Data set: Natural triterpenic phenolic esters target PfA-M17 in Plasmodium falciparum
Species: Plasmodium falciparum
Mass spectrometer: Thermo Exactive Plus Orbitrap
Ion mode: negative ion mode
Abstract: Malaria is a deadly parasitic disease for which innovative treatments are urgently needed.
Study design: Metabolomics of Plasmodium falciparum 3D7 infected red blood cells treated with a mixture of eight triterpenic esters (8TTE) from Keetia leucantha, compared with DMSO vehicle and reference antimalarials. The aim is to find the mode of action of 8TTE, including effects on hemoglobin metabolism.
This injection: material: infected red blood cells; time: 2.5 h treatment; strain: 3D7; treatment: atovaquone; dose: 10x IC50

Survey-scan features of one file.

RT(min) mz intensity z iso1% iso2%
20.92 349.225 3.8e5 - - -
20.93 435.285 1.8e6 1 24 41
20.93 471.261 4.3e5 - - -
20.94 461.322 1.1e6 - - -
20.94 262.180 8.7e5 - - -
20.94 417.287 7.1e5 1 23 -
20.94 330.219 6.6e5 - - -
20.94 468.342 4.7e5 - - -
20.94 267.195 4.6e5 - - -
20.94 340.284 4.1e5 - - -
20.95 376.261 2.2e6 1 22 -
20.95 294.243 6.7e5 - - -
20.95 436.316 4.4e5 - - -
20.95 440.311 4.2e5 - - -
20.96 483.378 1.7e6 1 29 -
20.96 499.373 1.2e6 1 27 -
20.96 369.311 8.2e5 1 24 -
20.96 429.368 6.2e5 - - -
20.96 382.295 5.3e5 - - -
20.96 459.334 4.9e5 - - -
20.97 343.259 2.3e6 1 21 -
20.97 455.384 9.5e5 1 31 -
20.98 475.329 7.4e5 1 25 -
20.98 353.316 7.2e5 - - -
20.98 390.288 6.8e5 - - -
20.98 344.279 5.4e5 - - -
20.99 512.441 9.6e5 - - -
20.99 283.274 8.1e5 - - -
21.00 568.503 2.0e6 1 36 -
21.00 325.183 1.7e6 1 19 -
21.00 414.332 7.1e5 1 23 -
21.00 441.287 6.3e5 1 44 -
21.00 378.246 6.0e5 - - -
21.00 297.253 4.6e5 - - -
21.01 405.311 9.9e5 1 27 -
21.01 252.232 6.8e5 - - -
21.01 460.366 4.1e5 - - -
21.02 429.323 4.9e5 - - -
21.03 496.374 9.1e5 1 25 -
21.03 297.242 6.4e5 - - -
